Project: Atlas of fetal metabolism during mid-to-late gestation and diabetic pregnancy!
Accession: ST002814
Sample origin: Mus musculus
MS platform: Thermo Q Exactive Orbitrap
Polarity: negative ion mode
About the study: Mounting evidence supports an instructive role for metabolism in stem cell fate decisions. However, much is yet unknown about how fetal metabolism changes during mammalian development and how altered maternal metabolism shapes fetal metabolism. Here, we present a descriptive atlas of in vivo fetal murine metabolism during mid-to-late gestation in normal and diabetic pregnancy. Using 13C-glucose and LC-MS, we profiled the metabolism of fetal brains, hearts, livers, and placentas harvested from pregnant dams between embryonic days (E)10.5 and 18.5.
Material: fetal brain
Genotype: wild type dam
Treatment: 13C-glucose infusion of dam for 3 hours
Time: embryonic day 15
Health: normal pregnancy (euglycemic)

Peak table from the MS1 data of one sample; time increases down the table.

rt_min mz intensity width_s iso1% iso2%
26.43 166.060 2.2e4 31 - -
26.43 166.038 1.1e4 35 - -
26.43 136.039 8.6e3 90 - -
26.54 182.954 7.9e4 381 - -
26.60 116.927 4.1e4 14 - -
26.60 251.031 8.1e3 35 - -
26.66 167.052 2.0e4 14 - -
26.66 194.117 8.2e3 14 - -
26.71 166.047 1.6e4 55 - -
26.71 299.097 8.3e3 73 - -
26.71 156.011 8.1e3 79 - -
26.78 166.076 2.4e4 34 - -
26.78 184.987 2.0e4 34 - -
26.83 258.112 9.3e3 38 - -
26.89 166.060 2.0e4 21 - -
26.89 182.998 1.6e4 48 - -
26.89 408.167 9.3e3 112 - -
26.95 104.998 8.6e3 42 - -
27.00 167.052 2.3e4 31 - -
27.12 166.064 1.7e4 35 - -
27.18 184.932 2.1e4 17 - -
27.24 94.991 2.0e4 45 - -
27.29 166.030 1.8e4 34 - -
27.40 167.052 2.3e4 21 - -
27.40 182.927 1.1e4 20 - -
27.52 106.039 2.9e4 21 - -
27.52 165.995 2.0e4 79 - -
27.64 183.028 5.2e4 38 - -
27.64 166.109 1.7e4 41 - -
27.64 185.026 1.7e4 83 - -
